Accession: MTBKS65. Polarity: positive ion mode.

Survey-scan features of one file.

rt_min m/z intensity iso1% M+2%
41.85 1139.614 6.2e3 - -
41.88 249.206 1.6e4 - -
41.88 117.591 8.1e3 - -
41.88 1140.574 7.2e3 - -
41.91 308.000 2.1e4 - -
41.91 309.997 1.6e4 - -
41.94 339.345 1.9e4 - -
41.94 327.271 1.6e4 - -
41.94 811.905 1.3e4 - -
41.94 381.025 7.3e3 - -
41.94 235.165 6.0e3 - -
41.98 117.589 1.4e4 - -
41.98 117.590 1.2e4 - -
41.98 304.645 1.1e4 - -
41.98 223.499 8.9e3 - -
42.01 540.939 1.2e4 - -
42.04 382.029 2.6e4 - -
42.04 188.017 2.0e4 - -
42.04 315.093 1.1e4 - -
42.04 188.021 9.2e3 - -
42.04 1120.649 7.1e3 - -
42.08 380.037 1.7e4 - -
42.08 726.377 1.3e4 - -
42.08 223.502 1.1e4 - -
42.08 1102.773 5.4e3 - -
42.11 341.250 1.3e4 - -
42.11 224.186 9.2e3 - -
42.11 469.339 8.1e3 - -
42.15 612.289 1.2e4 - -
42.15 612.207 1.1e4 - -
42.15 1121.730 1.0e4 - -
42.15 609.316 7.1e3 - -
42.15 378.017 6.9e3 - -
42.18 379.044 1.3e4 - -
42.18 495.114 1.2e4 - -
42.18 610.211 1.0e4 - -
42.18 727.348 8.8e3 - -
42.22 339.345 2.2e4 - -
42.25 189.018 1.4e4 - -
42.25 117.589 1.2e4 - -
42.25 189.020 6.3e3 - -
42.28 304.634 1.7e4 - -
42.28 540.593 1.5e4 - -
42.28 377.047 1.2e4 - -
42.28 810.453 9.9e3 - -
42.31 308.000 1.9e4 - -
42.31 380.039 1.6e4 - -
42.35 405.201 7.0e3 - -
42.35 811.441 5.5e3 - -
42.38 309.997 1.7e4 - -
42.38 611.264 1.2e4 - -
42.38 1103.624 7.6e3 - -
42.42 555.174 1.4e4 - -
42.42 304.646 1.0e4 - -
42.42 561.827 8.7e3 - -
42.42 727.380 6.4e3 - -
42.45 308.000 2.3e4 - -
42.45 235.165 6.2e3 - -
42.48 1101.617 1.9e4 - -
42.51 117.589 1.3e4 - -
42.51 1118.794 5.7e3 - -
42.54 382.029 2.9e4 - -
42.54 188.017 2.2e4 - -
42.54 339.345 2.1e4 - -
42.54 610.273 2.0e4 - -
42.57 551.853 2.5e4 - -
42.57 607.264 1.7e4 - -
42.57 338.333 1.1e4 - -
42.57 188.021 1.0e4 - -
42.57 559.363 8.3e3 - -
42.60 470.357 2.4e4 - -
42.60 380.037 2.1e4 - -
42.60 338.339 1.8e4 - -
42.60 376.021 9.2e3 - -
42.60 1124.754 9.2e3 - -
42.60 1118.764 9.1e3 - -
42.60 338.345 7.2e3 - -
42.64 726.345 2.0e4 - -
42.64 249.206 1.4e4 - -
42.64 376.287 6.3e3 - -
42.67 811.401 2.4e4 - -
42.67 308.000 2.0e4 - -
42.67 981.973 1.0e4 - -
42.67 389.111 9.9e3 - -
42.67 363.171 8.7e3 - -
42.67 540.622 7.5e3 - -
42.67 551.329 5.2e3 - -
42.70 327.271 1.9e4 - -
42.70 609.320 5.8e3 - -
42.74 382.029 2.8e4 - -
42.74 449.266 1.3e4 - -
42.74 541.614 1.2e4 - -
42.74 1101.634 1.0e4 - -
42.74 405.447 9.8e3 - -
42.77 540.604 1.6e4 - -
42.77 469.339 9.1e3 - -
42.77 378.017 7.6e3 - -
42.80 726.376 1.8e4 - -
42.80 612.208 1.2e4 - -
42.83 463.130 2.4e4 - -
